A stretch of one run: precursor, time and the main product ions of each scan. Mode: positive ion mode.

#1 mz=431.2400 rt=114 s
208.9240	91
211.0637	72
318.9057	541
319.8218	74
320.9346	999
322.0130	64
341.1209	92
343.1195	396
371.3546	66
396.2689	43
413.2676	317
414.3163	128

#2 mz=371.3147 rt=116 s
111.1064	101
129.0443	322
146.9708	471
241.2276	346
259.1003	999
260.0016	60
265.1225	66
283.0947	125
293.2610	55
297.2591	92
310.9713	79
313.2461	91
327.2288	50
335.1767	70
336.1572	55
353.1396	314
354.3138	157
355.1440	349

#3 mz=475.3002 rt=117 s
253.2062	85
269.1349	173
283.3112	106
285.1977	85
331.3262	100
363.3985	122
387.2700	117
412.3119	88
413.0853	97
415.1421	525
430.9348	345
433.1137	103
439.4977	159
440.3672	84
445.2243	116
457.2943	999
458.2029	822
459.0748	110

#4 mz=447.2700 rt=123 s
141.1261	155
149.0254	67
289.1174	191
307.2299	163
387.1446	42
388.7450	60
402.9866	60
411.8700	73
429.1779	238
430.1562	139
431.2193	999

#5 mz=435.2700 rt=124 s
98.9839	999
206.0477	40
208.9521	56
210.9490	175
268.1438	43

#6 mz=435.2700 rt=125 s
101.1274	73
211.0890	115
233.1975	83
321.0049	312
322.9652	999
324.9364	380
329.2865	80
347.3511	148
375.1265	205
376.0976	84
377.3800	127
381.2719	73
390.0386	78
391.0224	99
399.2827	170
400.2754	76
417.3128	641
418.3613	185

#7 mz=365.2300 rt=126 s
92.9839	849
143.0704	830
169.1765	943
203.0546	802
316.6702	916
347.2072	784
347.2794	999

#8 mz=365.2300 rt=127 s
159.0739	47
193.2125	51
235.1397	60
251.2267	56
252.9988	55
261.2398	50
267.2481	49
277.3127	55
289.1562	83
293.0683	49
300.8344	53
305.1619	308
307.2161	58
321.1406	147
329.1986	104
330.2437	76
347.1867	999
348.1093	184

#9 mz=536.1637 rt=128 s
147.0651	41
149.0444	529
167.0548	140
221.0835	121
223.0627	98
239.0939	67
281.0501	687
299.0606	999
326.9644	56
341.0165	94
344.9751	205
359.0272	156
415.0349	489

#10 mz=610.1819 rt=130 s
149.0444	158
221.0836	268
239.0941	150
266.9978	50
281.0502	147
285.0087	273
299.0607	212
344.9757	48
355.0689	999
400.9834	111
415.0350	99
418.9940	68

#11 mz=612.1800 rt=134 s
149.0446	662
167.0549	173
221.0838	593
223.0800	250
239.0946	315
281.0508	260
283.0475	166
285.0087	843
286.0090	373
287.0057	696
299.0608	434
300.0612	185
301.0585	283
355.0688	572
356.0695	355
357.0663	999
402.9812	309
420.9920	205

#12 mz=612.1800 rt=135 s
281.0176	47
283.0183	47
355.0798	539
356.0733	412
357.0739	999
373.0821	61
579.2145	86
595.0854	46

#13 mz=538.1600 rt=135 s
149.0443	913
150.0435	121
151.0411	248
167.0549	221
223.0644	127
281.0502	583
282.0503	278
283.0473	659
299.0605	912
300.0609	466
301.0577	999
343.0150	121
344.9760	123
346.9730	332
361.0247	253
415.0338	127
416.0354	128
417.0332	945

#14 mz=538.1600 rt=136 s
281.0505	82
282.0019	44
283.0362	124
505.1614	394
520.5344	65
521.1827	999

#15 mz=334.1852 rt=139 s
97.0493	343
99.0750	386
109.0219	249
113.1039	270
115.1308	178
127.0661	142
149.0782	198
155.0889	189
169.1864	181
171.1280	327
187.0597	160
243.9941	159
260.2404	145
262.1029	150
271.1538	225
289.2984	253
299.2400	269
317.1546	999

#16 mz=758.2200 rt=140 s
149.0442	516
167.0550	147
221.0836	376
225.0422	291
239.0939	205
281.0498	713
285.0086	52
295.1031	63
299.0604	999
341.0163	404
344.9763	96
355.0683	520
359.0270	637
415.0347	612
429.0870	341
475.0032	57
503.1047	126

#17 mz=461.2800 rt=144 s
141.1595	97
289.2807	103
331.1008	96
341.3626	206
361.2675	98
363.0671	440
369.1036	121
379.2303	134
382.1594	169
387.2718	111
398.2563	367
401.0026	178
403.4922	189
415.4552	101
417.3226	218
442.7535	174
443.4707	999
444.2410	735

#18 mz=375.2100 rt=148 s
185.2236	108
253.1777	109
263.2196	107
264.9560	103
272.1442	75
277.0544	57
285.1973	69
312.2514	61
313.3416	149
317.3230	67
321.2704	56
329.2946	93
331.1734	173
339.3938	95
347.1787	59
357.2479	999
358.2497	423
359.1975	91

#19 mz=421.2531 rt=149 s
123.1170	73
321.1476	151
323.1193	155
339.2910	66
359.2753	86
363.2232	255
372.0272	90
375.3570	85
376.2201	95
377.2729	197
385.2367	87
386.2919	136
397.8010	70
398.8414	83
403.2114	999
404.2850	386
412.7167	455
415.7424	69

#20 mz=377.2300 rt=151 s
99.1350	67
170.1561	75
246.9534	154
249.0035	85
278.9745	95
287.1158	104
289.1529	73
293.1955	81
317.1311	77
329.3233	91
331.1724	181
332.1185	64
333.2138	130
341.2987	181
342.2469	203
349.1716	61
359.1346	999
360.1584	431

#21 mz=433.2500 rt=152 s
98.9839	999
208.9525	104
210.9495	158

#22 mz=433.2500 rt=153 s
209.0545	118
210.9797	116
275.0473	70
318.9946	71
321.0121	999
322.9511	619
335.1406	69
343.1448	70
345.1055	91
371.3744	70
374.7882	130
388.3856	126
389.1859	115
397.4519	160
398.2961	62
401.4915	79
415.2801	660
416.3169	421

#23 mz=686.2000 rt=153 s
149.0443	575
221.0836	538
225.0425	440
239.0944	267
285.0081	271
287.0058	191
341.0160	512
342.0162	340
343.0142	563
355.0685	420
356.0683	226
357.0663	544
359.0276	922
360.0269	504
361.0245	999
429.0875	181
430.0905	186
431.0858	331

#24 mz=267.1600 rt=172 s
123.0413	65
136.0392	999
151.0783	55
163.1167	58
165.1184	66
169.1580	153
171.1712	55
179.0830	67
183.0367	102
197.1799	62
203.1190	113
205.1871	106
207.1350	169
209.1957	115
211.1291	83
221.1781	582
231.2707	97
249.1583	966

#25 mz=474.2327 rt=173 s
123.0547	68
216.1025	999
260.0920	904
298.1431	76
342.1744	83
411.2228	106
429.2348	88
439.2501	87
455.3233	40
456.3212	268
457.2526	462
465.8096	253

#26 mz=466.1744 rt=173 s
97.0647	52
99.0436	94
126.0216	102
133.0855	160
149.0358	44
161.0356	115
162.0399	40
175.0151	49
179.0460	794
180.0493	227
287.1227	63
341.2820	64
353.0535	71
354.0591	73
393.0840	118
409.1159	447
410.1192	999
466.1803	401

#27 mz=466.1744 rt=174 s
409.1937	224
410.1938	105
447.4852	49
448.4882	164
449.2248	999
449.8488	61
457.1670	303
457.8194	87

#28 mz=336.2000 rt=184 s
97.0170	164
99.1207	89
101.0400	173
111.1049	54
114.9986	191
123.0289	149
131.0642	80
139.0138	111
155.1608	67
157.1004	66
169.0380	450
174.0870	88
201.0830	166
222.1379	76
251.0850	369
301.1717	290
318.1364	999
319.1999	751

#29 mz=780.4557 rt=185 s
95.0489	43
99.0438	342
111.0438	261
113.0593	62
117.0907	50
125.0593	116
129.0542	95
131.0699	101
133.0855	999
137.0592	63
155.0698	241
173.0804	65
177.1115	130

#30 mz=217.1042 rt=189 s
83.0908	402
98.0413	704
113.1408	406
125.0463	198
134.9912	301
138.0356	634
155.1561	327
156.1084	798
158.0677	146
170.2165	215
172.1707	317
173.1131	556
184.9857	124
186.2073	271
187.1222	873
198.0504	154
199.0877	999
200.0612	217

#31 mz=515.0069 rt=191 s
104.9921	367
186.9948	999
268.9977	537

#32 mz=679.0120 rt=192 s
104.9920	102
186.9947	434
268.9976	999

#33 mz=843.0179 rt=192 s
515.0343	267
597.1132	63
677.9331	40
679.0770	999
761.0107	433

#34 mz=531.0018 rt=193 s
104.9921	114
144.9844	196
186.9948	256
202.9688	57
203.0648	76
226.9873	999
268.9978	262

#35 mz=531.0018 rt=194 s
367.0898	49
448.9995	122
472.9975	474
487.0130	999

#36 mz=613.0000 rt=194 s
104.9918	51
144.9842	74
186.9944	175
203.0644	82
226.9871	999
268.9976	458
284.9721	62
285.0679	75
308.9908	61
355.0684	56
356.0689	71
357.0665	108
358.0666	62
367.0697	49
390.9916	87

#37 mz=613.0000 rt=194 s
355.0825	94
356.1543	102
357.1507	159
358.1025	71
449.0216	92
530.9872	286
553.4071	44
554.9972	430
568.9986	999

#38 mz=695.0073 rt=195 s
108.1347	57
128.9533	354
133.0858	106
137.0597	80
157.1349	71
169.8122	71
186.9960	227
202.9683	96
203.0643	93
226.9868	999
268.9982	461
308.9865	74
390.9948	98
515.9994	89
530.9070	86
586.4383	88
650.9840	73

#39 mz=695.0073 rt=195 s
487.1723	42
531.1511	219
606.6099	54
613.0753	290
618.6956	56
620.5070	41
635.2774	71
636.4774	101
637.2126	450
649.8593	113
651.0619	999
660.6438	48
676.5557	52
677.5196	551
678.6146	175
685.9498	172
686.8131	56

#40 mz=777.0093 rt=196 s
255.1746	285
381.3284	287
403.2682	263
587.3541	329
617.8546	283
687.1973	433
700.9310	378
704.3534	318
717.3837	469
719.3162	388
733.0726	319
739.0529	281
741.6390	313
742.5198	277
755.8197	999
759.3844	998
760.5520	275
768.3152	475

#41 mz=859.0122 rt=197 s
339.1984	518
383.1493	361
437.1912	517
617.4695	463
705.4037	347
741.4537	812
756.6586	477
759.5565	462
786.5795	458
797.2524	542
799.1846	823
806.5756	430
815.5002	968
816.2242	625
830.9435	394
837.6879	968
840.6667	999
841.6869	631

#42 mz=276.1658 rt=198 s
108.1264	187
128.9529	999
129.9561	450
130.0492	272
160.0610	196
164.9211	272
187.0959	485
191.0389	611
201.8023	159
218.0857	213
230.1389	601
258.1321	511
276.1660	745

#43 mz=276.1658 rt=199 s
60.0469	999
213.1341	49
241.0807	166
244.0490	45
248.2619	40
258.1639	243
259.1670	499

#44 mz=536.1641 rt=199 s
147.0651	47
149.0444	537
167.0548	130
221.0834	111
223.0628	91
239.0938	64
281.0501	674
299.0607	999
326.9644	58
341.0166	89
344.9752	202
359.0272	159
415.0349	475

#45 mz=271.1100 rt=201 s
104.9917	18
123.0414	116
125.0204	73
128.9530	241
132.9871	28
137.0565	75
140.1429	137
159.9942	19
197.0777	432
213.0216	93
271.1131	999

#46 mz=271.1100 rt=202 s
123.1453	188
125.0873	177
137.0702	387
138.1104	64
140.0999	168
171.1622	72
181.0421	57
189.1478	93
197.0646	999
213.1828	103
225.2310	233
229.2097	61
235.2013	67
239.0906	286
242.1135	71
243.1795	101
253.2183	659
254.0457	131

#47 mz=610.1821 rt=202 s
149.0444	157
167.0549	41
221.0836	270
239.0941	155
266.9981	40
281.0502	139
285.0086	272
299.0607	208
344.9756	44
355.0688	999
400.9833	113
415.0351	103
418.9938	72

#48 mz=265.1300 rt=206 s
122.0612	252
123.0261	41
177.1390	80
187.1744	68
191.2301	49
207.2609	98
209.0944	129
219.1482	59
221.2061	61
229.2687	95
237.2314	58
247.1702	999
248.1860	58

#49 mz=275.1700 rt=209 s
128.9530	999
164.0286	45
170.9616	41
217.0805	64
234.9160	71
257.1527	45
257.1884	76

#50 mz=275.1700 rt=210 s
59.0605	999
163.1341	55
183.0465	58
201.0318	75
216.0634	58
217.2606	123
219.1736	118
227.1072	58
233.2483	134
239.1146	118
240.1628	179
247.1490	79
257.2274	739
258.1536	562

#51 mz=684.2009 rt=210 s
149.0444	317
167.0550	67
221.0837	395
223.0629	60
225.0422	311
239.0942	196
281.0500	115
285.0086	202
295.1024	41
299.0609	172
341.0166	586
355.0689	640
359.0273	999
400.9847	122
418.9938	82
429.0877	396
475.0002	48

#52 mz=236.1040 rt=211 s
97.0885	145
150.0309	11
177.0545	12
178.0623	216
179.1062	19
219.1014	259
236.1039	999

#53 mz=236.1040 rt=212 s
218.0439	150
219.0655	999

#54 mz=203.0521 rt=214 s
102.0583	999
103.1013	148
142.9951	45
146.0139	325
147.1380	58
161.1839	87
185.1696	58

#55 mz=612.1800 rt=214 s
149.0444	214
221.0835	306
222.0840	88
223.0801	124
239.0943	164
281.0504	126
283.0480	80
285.0087	256
286.0082	82
287.0053	185
299.0606	189
301.0580	159
355.0688	692
356.0691	370
357.0663	999
402.9815	144
417.0331	137
420.9910	91

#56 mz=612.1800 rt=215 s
221.0856	55
281.0744	62
283.0342	49
355.0638	628
356.1068	358
357.0781	999
373.0793	50
579.1041	74
594.4067	69
595.2638	79

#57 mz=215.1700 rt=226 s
58.0674	106
74.0642	999
97.0703	466
99.0649	109
116.0573	182
121.0738	70
123.0807	305
138.1075	613
155.1105	113
156.1102	719
157.0397	82
159.0627	121
181.0848	62
182.1275	210
183.0249	58
185.1846	158
197.0983	260
198.1870	120

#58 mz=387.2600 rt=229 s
123.0413	194
137.0569	136
138.0646	92
171.1487	784
179.1041	40
181.0829	373
183.0622	673
187.1433	191
195.0984	594
197.0780	109
239.1247	69
253.1402	125
255.1194	999
313.1614	411
387.2596	41

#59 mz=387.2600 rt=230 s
122.9934	41
136.9962	40
171.1198	999
181.0576	103
183.0742	139
187.1212	101
195.0685	203
253.1536	76
255.1123	396
313.1885	243

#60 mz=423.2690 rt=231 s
223.0756	149
239.0798	40
265.2195	44
305.1224	46
323.1645	42
329.2769	50
335.1005	50
363.2553	172
365.1458	162
387.3528	67
391.2507	119
404.4542	40
405.2698	484
406.2290	100
414.7320	999

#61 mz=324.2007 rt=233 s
106.8782	77
123.0796	103
140.1429	379
174.1976	62
195.0989	67
235.1302	134
265.1084	65
269.8213	78
293.1323	999
293.1711	377
306.1655	124
306.2047	74

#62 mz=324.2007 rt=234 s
140.1621	150
209.1531	82
236.2770	117
240.1850	205
260.8744	90
264.2459	130
265.2552	153
266.0897	149
267.1468	182
279.1700	114
280.1646	149
288.1109	133
289.0980	303
292.2832	263
293.1638	380
306.2841	999
307.2032	362
316.2973	167

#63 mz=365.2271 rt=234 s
123.1436	85
227.2004	89
265.1942	102
277.1252	99
291.2314	87
293.2200	78
302.2390	83
303.9168	81
305.1920	186
307.1709	319
319.2798	106
321.2708	101
329.3590	98
330.2935	92
333.2744	237
346.3534	86
347.1755	999
348.1468	243

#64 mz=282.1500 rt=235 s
133.0493	467
133.0856	305
177.0753	334
177.1117	307
265.1275	999
282.1537	111

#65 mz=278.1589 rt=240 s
115.1570	179
125.1099	116
128.0933	252
129.0500	445
143.1762	174
146.1902	146
165.1422	90
174.1886	129
181.1930	95
187.2328	112
192.1724	511
202.0380	85
204.1524	359
215.2106	972
243.2183	657
246.1431	158
260.1012	999
261.1974	488

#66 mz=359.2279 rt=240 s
123.0413	596
137.0567	344
139.0724	83
143.1174	999
144.1011	69
165.0520	46
179.0674	89
181.0822	52
197.0776	467
197.1138	104
211.0935	477
221.1502	46
255.1190	104
269.1358	107
271.1121	306
271.1518	82
285.1298	240
327.1755	75

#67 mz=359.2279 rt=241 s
123.0219	47
143.0545	999
143.8587	41
211.0801	94
271.0986	166
285.1486	105
327.1871	58
341.2162	77

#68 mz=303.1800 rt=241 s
99.0437	36
112.9069	32
123.0401	58
123.0794	41
123.1169	52
124.1190	37
139.0709	40
141.1381	42
155.0665	85
155.8028	31
157.9337	32
163.0728	74
172.1693	79
197.0764	39
221.1379	38
231.1312	92
277.2802	36
303.1759	999

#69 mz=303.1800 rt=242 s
99.1231	65
123.1167	62
139.1400	58
140.0453	79
172.1965	167
211.2283	79
213.0999	63
228.2901	92
229.1584	89
243.2237	83
245.2028	122
257.3199	85
261.2636	59
268.2218	59
269.8523	77
271.1758	999
285.2473	406
286.1268	207

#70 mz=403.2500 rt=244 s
187.1185	999
197.0763	50
255.1630	82
271.1567	76
329.1259	120

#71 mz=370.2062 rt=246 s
89.0531	51
133.0454	74
177.0623	163
221.1093	61
265.1439	219
353.1910	999

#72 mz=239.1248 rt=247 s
163.0577	999
209.1025	226
221.0963	133

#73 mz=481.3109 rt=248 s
122.9587	69
156.9722	184
181.1435	63
353.2830	77
367.2359	230
368.2470	85
369.2123	372
387.2009	373
393.2179	44
405.1871	411
421.1789	73
423.2455	154
449.3366	67
463.3242	316
464.3479	146
472.1509	52
472.8687	999

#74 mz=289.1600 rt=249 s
137.0279	69
156.0739	180
157.0526	123
171.1340	75
184.1956	179
185.2325	83
188.2386	95
215.1444	83
229.2712	146
231.1607	107
243.2324	98
244.2330	87
247.1292	116
253.2613	81
257.1251	225
261.2394	80
271.2036	999
272.1167	675

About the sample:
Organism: Homo sapiens
Instrument: LTQ Orbitrap Velos
This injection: treatment: mock infection (control); time: 36 h; method: lipidomics LC-MS/MS, HSST3 column, positive mode; material: primary lung fibroblasts
Dataset: Primary human fibroblasts Lipidome response to an icMERS coronavirus (GNPS)
Tags: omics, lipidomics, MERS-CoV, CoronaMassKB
